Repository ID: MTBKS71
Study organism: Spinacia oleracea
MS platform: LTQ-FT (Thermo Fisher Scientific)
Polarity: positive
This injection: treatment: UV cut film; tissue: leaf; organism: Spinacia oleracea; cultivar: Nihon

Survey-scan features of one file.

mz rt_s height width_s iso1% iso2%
699.358 2222 3.4e4 14 37 -
552.861 2222 3.2e4 16 - -
126.543 2224 5.4e4 7 - -
253.086 2229 4.7e5 7 - -
811.920 2231 3.7e4 263 - -
599.411 2244 6.4e4 14 46 11
476.278 2246 1.8e5 9 20 -
962.564 2246 3.4e4 9 55 16
487.291 2248 2.2e5 11 28 3
504.318 2248 9.4e4 11 28 -
364.321 2257 4.5e5 10 22 -
235.181 2267 1.4e5 11 - -
540.948 2278 7.5e4 253 - -
476.278 2282 5.3e5 9 22 2
235.181 2287 1.3e5 8 - -
1073.841 2292 3.7e4 23 25 -
679.391 2307 4.6e4 13 41 -
540.613 2320 8.2e4 253 - -
620.365 2334 3.4e4 11 34 -
518.325 2343 2.2e5 12 27 3
235.181 2343 1.4e5 15 - -
679.392 2351 7.4e4 11 39 -
696.418 2351 3.4e4 11 33 -
235.181 2360 1.6e5 67 17 -
423.275 2365 3.8e5 10 23 -
620.365 2365 1.3e5 12 30 6
1102.823 2384 6.2e4 14 23 -
1102.571 2386 4.6e4 14 107 -
1103.323 2386 3.5e4 12 - -
518.325 2388 6.4e5 12 24 3
478.293 2391 4.1e5 11 23 2
599.411 2397 2.1e5 10 40 9
655.391 2402 2.7e5 11 30 6
672.418 2402 9.8e4 11 28 7
637.381 2402 4.6e4 11 25 -
235.181 2415 1.5e5 21 - -
478.293 2432 7.1e5 10 20 2
955.582 2432 4.3e4 8 54 11
235.181 2437 1.3e5 7 19 -
497.312 2444 6.4e4 11 33 -
